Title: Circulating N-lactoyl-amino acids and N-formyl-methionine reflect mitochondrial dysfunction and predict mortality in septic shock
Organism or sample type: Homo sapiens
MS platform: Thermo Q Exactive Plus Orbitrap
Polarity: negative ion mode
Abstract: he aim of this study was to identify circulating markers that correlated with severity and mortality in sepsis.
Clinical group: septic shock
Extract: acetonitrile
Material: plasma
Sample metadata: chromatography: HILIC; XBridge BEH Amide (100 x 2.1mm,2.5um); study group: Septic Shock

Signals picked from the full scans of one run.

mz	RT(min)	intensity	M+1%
277.976	2.92	4.4e5	-
288.049	2.92	2.0e5	-
177.974	2.92	1.4e5	-
446.133	2.92	1.3e5	-
178.068	2.92	8.6e4	-
96.977	2.92	8.2e4	-
117.098	2.92	7.7e4	-
117.061	2.92	6.9e4	-
122.024	2.92	6.6e4	-
131.071	2.93	1.0e6	9
309.102	2.93	9.5e5	12
558.198	2.93	6.4e5	36
182.046	2.93	4.0e5	14
369.105	2.93	7.9e4	-
204.087	2.93	6.7e4	-
187.044	2.93	5.9e4	-
178.081	2.93	5.7e4	-
105.038	2.93	5.0e4	-
85.005	2.95	9.5e5	-
133.051	2.95	9.3e5	7
753.298	2.95	7.6e5	41
755.313	2.95	6.3e5	38
246.044	2.95	2.4e5	-
267.109	2.95	1.7e5	-
777.297	2.95	1.7e5	32
145.025	2.95	1.3e5	-
234.976	2.95	9.3e4	-
117.014	2.95	8.1e4	-
284.268	2.95	6.7e4	-
465.144	2.97	1.3e6	23
170.997	2.97	9.9e5	-
570.196	2.97	4.7e5	34
167.035	2.97	4.6e5	-
265.075	2.97	2.1e5	-
179.038	2.97	1.5e5	-
179.062	2.97	1.1e5	-
369.201	2.97	1.0e5	-
303.018	2.97	1.0e5	-
147.030	2.97	9.9e4	-
556.204	2.97	7.4e4	-
194.050	2.97	5.8e4	-
179.048	2.99	6.3e5	-
260.054	2.99	3.4e5	-
300.040	2.99	3.3e5	-
651.253	2.99	2.9e5	34
114.936	2.99	2.2e5	-
454.173	2.99	1.6e5	23
681.234	2.99	1.1e5	-
373.104	2.99	1.1e5	-
324.095	2.99	1.1e5	-
91.040	2.99	1.0e5	-
79.957	2.99	8.0e4	-
148.070	2.99	6.8e4	-
586.194	2.99	6.5e4	-
211.097	2.99	6.0e4	-
131.071	3.01	1.1e6	-
149.047	3.01	6.6e5	-
341.110	3.01	6.3e5	13
284.089	3.01	4.1e5	20
178.132	3.01	1.9e5	-
281.089	3.01	1.7e5	-
460.147	3.01	1.4e5	-
149.082	3.01	1.3e5	-
111.009	3.01	1.0e5	-
263.067	3.01	8.0e4	-
297.084	3.01	7.9e4	-
227.202	3.01	7.6e4	-
586.170	3.01	5.6e4	-
178.131	3.03	3.9e5	-
192.023	3.03	1.1e5	-
147.946	3.03	7.7e4	-
487.126	3.03	7.1e4	-
608.179	3.03	5.2e4	-
147.066	3.05	1.0e6	-
177.973	3.05	3.3e5	-
561.182	3.05	1.7e5	38
125.061	3.05	7.7e4	-
94.981	3.07	1.2e6	-
216.033	3.07	6.4e5	10
77.040	3.07	2.3e5	-
124.002	3.07	2.0e5	-
547.185	3.07	1.9e5	-
461.150	3.07	5.5e4	-
584.175	3.07	5.2e4	-
262.033	3.07	5.0e4	-
379.091	3.09	4.4e5	-
360.109	3.09	4.2e5	20
200.033	3.09	3.9e5	-
625.298	3.09	2.6e5	33
551.213	3.09	1.5e5	45
422.136	3.09	1.2e5	-
135.012	3.09	9.2e4	-
171.139	3.09	6.4e4	-
444.118	3.09	5.0e4	-
83.025	3.11	1.1e6	-
137.024	3.11	2.1e5	-
114.936	3.11	1.8e5	-
207.102	3.11	1.8e5	-
775.280	3.11	1.1e5	-
127.001	3.11	1.1e5	-
141.092	3.13	7.6e5	9
236.010	3.13	7.3e5	-
91.030	3.13	2.8e5	-
195.087	3.13	2.7e5	-
238.007	3.13	2.6e5	-
807.523	3.13	1.2e5	-
344.208	3.13	7.4e4	-
613.224	3.15	7.8e5	29
427.114	3.15	6.4e5	-
135.066	3.15	2.4e5	-
429.111	3.15	1.8e5	-
443.090	3.15	1.6e5	-
239.009	3.15	1.4e5	-
422.121	3.17	3.0e5	26
339.050	3.17	2.0e5	-
368.117	3.17	1.3e5	-
303.083	3.17	1.0e5	-
129.019	3.19	1.1e6	8
275.072	3.19	2.0e5	-
213.017	3.19	1.6e5	-
202.072	3.19	1.5e5	-
305.127	3.19	1.5e5	-
158.871	3.19	1.4e5	-
149.987	3.19	1.1e5	-
245.026	3.19	9.7e4	-
112.047	3.21	9.5e5	-
281.114	3.21	5.9e5	11
273.075	3.21	5.5e5	-
135.895	3.21	3.8e5	-
317.066	3.21	2.6e5	-
233.045	3.21	2.3e5	-
197.808	3.21	2.2e5	-
288.922	3.21	1.8e5	-
236.093	3.21	1.8e5	-
300.099	3.21	1.7e5	-
171.832	3.21	1.6e5	-
627.205	3.21	1.4e5	-
199.805	3.21	1.4e5	-
325.050	3.21	1.1e5	-
153.869	3.21	1.0e5	-
432.105	3.21	8.3e4	-
168.046	3.21	7.7e4	-
179.048	3.23	1.3e6	-
136.892	3.23	1.1e6	-
96.922	3.23	5.7e5	-
171.008	3.23	5.4e5	-
148.040	3.23	4.1e5	-
112.011	3.23	4.0e5	-
169.834	3.23	3.3e5	-
245.139	3.23	3.2e5	-
132.045	3.23	2.8e5	-
443.109	3.23	2.1e5	-
195.811	3.23	2.1e5	-
132.900	3.23	2.0e5	-
286.925	3.23	1.8e5	-
112.065	3.23	1.6e5	-
160.868	3.23	1.6e5	-
271.083	3.23	1.4e5	-
92.026	3.23	1.3e5	-
110.025	3.23	1.1e5	-
250.949	3.23	1.1e5	-
108.046	3.23	1.1e5	-
152.035	3.23	7.2e4	-
123.056	3.23	6.7e4	-
197.032	3.25	1.1e6	7
186.041	3.25	8.7e5	-
159.030	3.25	5.8e5	-
77.040	3.25	4.7e5	-
111.020	3.25	3.7e5	-
441.094	3.25	3.5e5	-
577.150	3.25	1.3e5	-
280.036	3.25	1.3e5	-
269.140	3.25	1.1e5	-
142.015	3.25	1.0e5	-
226.049	3.25	9.6e4	-
109.041	3.25	8.0e4	-
178.062	3.27	7.5e5	-
123.902	3.27	4.5e5	-
354.164	3.27	4.4e5	-
181.042	3.27	2.6e5	-
212.065	3.27	1.9e5	-
215.092	3.27	1.9e5	-
265.060	3.27	1.8e5	-
110.036	3.27	1.8e5	-
257.078	3.27	1.6e5	-
173.057	3.27	1.2e5	-
365.088	3.27	1.1e5	-
277.083	3.27	9.6e4	-
106.043	3.27	9.1e4	-
99.020	3.27	8.7e4	-
299.070	3.27	8.3e4	-
168.857	3.27	7.1e4	-
155.058	3.27	7.0e4	-
263.064	3.29	5.9e5	-
167.837	3.29	3.1e5	-
206.082	3.29	2.9e5	-
309.055	3.29	1.9e5	-
291.075	3.29	1.6e5	-
137.892	3.29	1.5e5	-
388.010	3.29	1.1e5	-
